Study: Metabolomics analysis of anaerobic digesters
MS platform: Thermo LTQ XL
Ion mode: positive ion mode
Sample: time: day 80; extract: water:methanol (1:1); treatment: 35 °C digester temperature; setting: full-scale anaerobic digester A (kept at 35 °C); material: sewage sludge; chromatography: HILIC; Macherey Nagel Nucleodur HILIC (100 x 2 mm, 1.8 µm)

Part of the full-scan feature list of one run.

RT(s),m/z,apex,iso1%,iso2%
615,269.101,1.3e4,-,-
615,164.099,1.2e4,-,-
615,195.052,1.1e4,-,-
615,502.373,1.0e4,-,-
615,224.128,9.6e3,-,-
615,372.346,9.5e3,-,-
616,165.109,3.0e5,-,-
616,74.096,8.0e4,-,-
616,101.071,4.6e4,-,-
616,164.115,3.6e4,-,-
616,303.084,2.8e4,-,-
616,286.099,2.5e4,-,-
616,288.115,1.9e4,-,-
616,401.034,1.0e4,-,-
617,277.052,3.7e4,-,-
617,226.122,2.6e4,-,-
617,81.988,2.3e4,-,-
617,164.171,2.0e4,-,-
617,260.044,1.5e4,-,-
617,309.096,1.2e4,-,-
617,199.180,1.1e4,-,-
617,270.093,9.1e3,-,-
618,449.216,1.4e5,14,12
618,345.170,9.1e4,-,-
618,164.106,7.6e4,-,-
618,164.116,3.5e4,-,-
618,553.208,1.7e4,-,-
618,201.026,1.5e4,-,-
618,268.081,1.3e4,-,-
619,116.070,5.5e4,-,-
619,343.022,1.8e4,-,-
620,64.015,3.3e5,-,-
620,164.117,2.7e4,-,-
620,331.171,1.7e4,-,-
620,177.142,1.2e4,-,-
621,146.093,2.0e4,-,-
621,146.099,1.7e4,-,-
621,194.117,1.2e4,-,-
621,523.302,1.1e4,-,-
621,450.213,9.3e3,-,-
621,123.091,1.8e5,6,-
621,263.178,6.3e4,-,-
621,281.189,4.0e4,-,-
621,219.017,3.8e4,-,-
621,305.087,2.1e4,-,-
621,571.166,1.6e4,-,-
621,455.348,1.1e4,-,-
621,401.036,1.0e4,-,-
622,136.940,6.4e4,-,-
622,330.151,3.8e4,-,-
622,246.206,3.8e4,-,-
622,288.117,3.2e4,-,-
622,158.996,3.2e4,-,-
622,158.012,1.8e4,-,-
622,199.039,1.8e4,-,-
622,435.250,1.3e4,-,-
622,611.170,9.0e3,-,-
622,479.275,7.7e3,-,-
623,164.113,8.1e4,21,-
623,192.141,7.8e4,-,-
623,326.067,4.5e4,-,-
623,170.128,2.6e4,-,-
623,401.177,2.0e4,-,-
623,164.049,1.8e4,-,-
623,214.083,1.5e4,-,-
623,164.079,1.4e4,-,-
623,266.157,1.3e4,-,-
623,324.076,1.0e4,-,-
624,176.139,1.8e5,-,-
624,140.001,7.9e4,-,-
624,212.087,2.3e4,-,-
624,196.952,2.2e4,-,-
624,218.033,2.1e4,-,-
624,204.141,2.0e4,-,-
624,286.102,1.6e4,-,-
625,609.175,4.1e4,-,-
625,289.113,1.5e4,-,-
626,181.028,7.0e4,-,-
626,178.125,3.8e4,-,-
626,363.005,2.9e4,-,-
626,242.087,2.3e4,-,-
626,378.980,1.7e4,-,-
626,83.060,1.2e4,-,-
626,286.184,7.9e3,-,-
627,104.992,1.9e5,-,-
627,303.061,3.0e4,-,-
627,81.987,2.9e4,-,-
627,116.070,2.4e4,-,-
627,450.649,1.8e4,-,-
627,384.081,1.5e4,-,-
627,114.091,1.5e4,-,-
627,286.254,1.3e4,-,-
627,124.086,1.2e4,-,-
628,297.159,1.8e5,-,-
628,207.159,1.1e4,-,-
629,325.049,3.2e5,7,7
629,546.193,7.3e4,-,-
629,541.165,3.8e4,-,-
629,240.999,2.3e4,-,-
629,524.211,2.1e4,-,-
629,563.147,1.9e4,-,-
629,499.186,1.1e5,12,-
629,419.276,3.0e4,-,-
629,81.988,2.3e4,-,-
629,125.070,1.3e4,-,-
629,278.956,8.8e3,-,-
630,309.099,3.0e5,-,-
630,310.092,1.9e5,7,-
630,568.175,1.1e5,-,-
630,299.043,1.1e5,-,-
630,593.201,9.7e4,33,-
630,477.204,8.0e4,-,-
630,268.097,7.4e4,17,-
630,180.978,6.0e4,-,-
630,240.104,4.4e4,-,-
630,146.094,2.2e4,-,-
630,375.250,2.1e4,-,-
630,359.056,1.7e4,-,-
630,585.130,1.3e4,-,-
631,140.068,1.6e5,-,-
631,347.031,1.2e5,-,-
631,261.092,6.2e4,-,-
631,308.088,3.7e4,-,-
631,308.087,2.7e4,-,-
631,262.085,1.8e4,-,-
631,156.042,1.6e4,-,-
631,194.666,1.3e4,-,-
631,386.073,1.1e4,-,-
632,239.117,2.6e4,-,-
632,239.123,2.2e4,-,-
633,239.095,3.3e4,-,-
633,239.115,3.0e4,-,-
633,331.078,3.0e4,-,-
633,261.078,2.2e4,-,-
633,239.090,2.2e4,-,-
633,64.022,2.1e4,-,-
633,261.099,2.1e4,-,-
633,261.075,2.1e4,-,-
634,521.167,6.5e4,-,-
634,331.081,5.5e4,-,-
634,241.110,4.7e4,-,-
634,625.154,4.3e4,-,-
634,239.097,4.2e4,-,-
634,134.018,1.9e4,-,-
634,239.126,1.5e4,-,-
635,543.149,5.4e4,-,-
635,381.047,3.0e4,-,-
635,242.105,2.7e4,-,-
635,590.158,1.9e4,-,-
635,463.050,1.8e4,-,-
636,447.076,2.6e5,15,7
636,369.014,4.7e4,-,-
636,186.958,2.0e4,-,-
636,451.017,1.7e4,-,-
636,186.984,4.5e4,-,-
636,64.023,3.1e4,-,-
636,707.157,2.1e4,-,-
636,261.100,1.8e4,-,-
638,186.991,1.4e5,-,-
638,64.015,1.2e5,-,-
638,611.081,8.5e4,-,-
638,693.086,4.5e4,-,-
638,367.069,4.0e4,-,-
638,261.095,3.5e4,-,-
638,204.967,1.6e4,-,-
639,186.987,6.7e4,-,-
639,88.075,5.1e4,-,-
639,269.010,4.2e4,-,-
639,187.032,3.2e4,-,-
639,287.113,2.7e4,-,-
640,60.044,2.1e5,-,-
640,268.983,4.9e4,-,-
641,529.078,1.3e5,18,-
641,239.101,4.5e4,-,-
641,330.061,3.4e4,-,-
641,61.310,2.6e4,-,-
641,413.081,2.3e4,-,-
641,594.205,2.2e4,-,-
641,66.149,2.1e4,-,-
641,463.302,1.9e4,-,-
641,194.665,1.5e4,-,-
643,186.991,1.9e5,-,-
643,268.991,1.0e5,-,-
643,269.004,1.0e5,-,-
643,187.011,2.5e4,-,-
643,268.974,2.3e4,-,-
643,350.992,2.3e4,-,-
643,105.117,1.5e4,-,-
643,104.967,1.5e4,-,-
643,268.992,1.1e5,-,-
643,82.945,3.7e4,-,-
643,269.018,2.3e4,-,-
644,146.018,3.4e5,-,-
644,82.026,1.1e5,-,-
645,597.010,2.3e5,20,-
645,448.978,3.8e4,-,-
645,325.073,3.5e4,-,-
645,332.074,3.1e4,-,-
645,508.990,2.4e4,-,-
645,106.971,2.1e4,-,-
